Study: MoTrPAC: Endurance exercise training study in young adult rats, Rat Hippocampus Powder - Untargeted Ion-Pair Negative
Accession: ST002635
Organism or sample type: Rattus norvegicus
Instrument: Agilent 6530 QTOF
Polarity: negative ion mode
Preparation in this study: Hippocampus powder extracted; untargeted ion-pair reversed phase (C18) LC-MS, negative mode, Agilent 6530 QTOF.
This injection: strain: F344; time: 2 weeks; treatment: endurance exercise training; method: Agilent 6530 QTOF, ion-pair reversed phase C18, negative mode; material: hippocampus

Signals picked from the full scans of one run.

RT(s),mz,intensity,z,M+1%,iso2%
1022,467.172,8.7e2,-,-,-
1023,535.223,3.3e3,-,-,-
1023,895.772,2.8e3,1,73,-
1023,510.255,2.3e3,-,-,-
1023,753.526,1.9e3,1,57,-
1023,428.250,1.7e3,-,-,-
1023,431.226,1.5e3,-,-,-
1023,1014.812,1.5e3,1,64,-
1023,985.829,1.0e3,-,-,-
1023,568.320,1.0e3,-,-,-
1024,529.275,3.4e3,-,-,-
1024,428.253,1.8e3,-,-,-
1024,426.279,1.6e3,-,-,-
1024,734.505,1.6e3,-,-,-
1024,743.634,9.9e2,-,-,-
1025,507.278,1.7e3,-,-,-
1025,847.548,1.3e3,-,-,-
1025,835.534,1.3e3,-,-,-
1025,780.562,1.2e3,-,-,-
1025,1069.593,9.9e2,2,121,-
1025,1025.917,9.8e2,-,-,-
1026,958.965,1.8e3,2,100,-
1026,948.971,1.6e3,-,-,-
1026,538.199,1.2e3,-,-,-
1026,955.659,1.1e3,-,-,-
1026,733.549,1.1e3,-,-,-
1026,112.986,1.1e3,-,-,-
1026,852.499,9.0e2,-,-,-
1027,947.968,2.2e3,2,94,-
1027,937.480,1.9e3,2,91,-
1027,496.313,9.9e2,-,-,-
1027,312.173,9.8e2,-,-,-
1027,707.548,9.6e2,-,-,-
1027,910.646,8.5e2,-,-,-
1028,957.475,1.6e3,2,99,-
1029,564.346,2.9e3,1,45,-
1029,886.578,1.9e3,-,-,-
1029,394.257,1.8e3,-,-,-
1029,391.284,1.6e3,-,-,-
1029,615.536,1.5e3,-,-,-
1029,977.911,1.4e3,1,76,52
1029,572.313,1.2e3,-,-,-
1030,1115.521,1.1e3,2,171,-
1030,838.557,9.5e2,-,-,-
1030,879.661,9.0e2,-,-,-
1031,1158.999,3.9e3,2,117,-
1031,1105.039,3.2e3,2,136,-
1031,1137.513,2.9e3,2,101,-
1031,544.280,2.3e3,-,-,-
1031,1065.535,2.0e3,-,-,-
1031,781.576,1.2e3,-,-,-
1031,1180.003,1.1e3,2,178,-
1031,834.584,1.0e3,-,-,-
1031,938.481,9.8e2,-,-,-
1031,832.533,9.3e2,-,-,-
1031,898.620,8.5e2,-,-,-
1032,819.634,2.0e3,-,-,-
1032,1158.512,1.1e3,-,-,-
1032,874.576,1.1e3,-,-,-
1032,447.332,1.0e3,-,-,-
1032,1077.504,8.9e2,-,-,-
1033,957.620,1.8e3,-,-,-
1033,862.571,1.2e3,-,-,-
1033,783.547,1.2e3,1,61,-
1033,957.548,1.2e3,-,-,-
1033,854.565,1.1e3,-,-,-
1033,733.548,1.1e3,-,-,-
1034,959.620,1.2e3,-,-,-
1034,810.490,1.1e3,-,-,-
1035,409.311,2.6e3,1,41,-
1035,932.508,1.1e3,-,-,-
1035,340.209,8.6e2,-,-,-
1036,446.331,2.6e3,-,-,-
1036,886.595,1.9e3,-,-,-
1036,838.569,1.4e3,-,-,-
1036,396.146,1.1e3,-,-,-
1036,740.512,8.9e2,-,-,-
1037,472.346,2.6e3,-,-,-
1037,817.573,1.5e3,-,-,-
1037,808.482,8.6e2,-,-,-
1038,819.597,3.7e3,1,54,-
1038,850.553,1.3e3,-,-,-
1038,860.556,1.1e3,-,-,-
1038,832.669,9.4e2,-,-,-
1038,915.535,8.6e2,-,-,-
1039,803.616,2.3e3,-,-,-
1039,814.525,1.9e3,-,-,-
1039,725.628,1.4e3,-,-,-
1039,834.590,1.3e3,-,-,-
1039,1013.508,1.1e3,1,50,-
1039,891.543,1.1e3,-,-,-
1039,913.518,9.7e2,-,-,-
1039,852.513,8.6e2,-,-,-
1040,848.571,1.3e3,-,-,-
1040,477.953,1.1e3,-,-,-
1040,1087.022,1.1e3,2,96,-
1040,812.510,1.1e3,-,-,-
1040,902.587,9.0e2,-,-,-
1040,775.599,8.9e2,-,-,-
1040,897.625,1.1e3,-,-,-
1040,1097.534,1.0e3,-,-,-
1040,955.968,1.0e3,-,-,-
1040,736.055,8.9e2,-,-,-
1042,427.322,2.4e3,1,31,-
1042,1077.536,1.2e3,-,-,-
1042,255.234,9.9e2,-,-,-
1044,778.586,1.2e3,-,-,-
1044,858.558,1.2e3,-,-,-
1044,826.597,1.1e3,-,-,-
1044,750.614,1.0e3,-,-,-
1045,859.548,1.8e3,-,-,-
1045,930.543,1.0e3,-,-,-
1045,815.525,9.0e2,-,-,-
1046,861.568,1.9e3,-,-,-
1046,842.559,1.4e3,-,-,-
1047,817.579,1.5e3,-,-,-
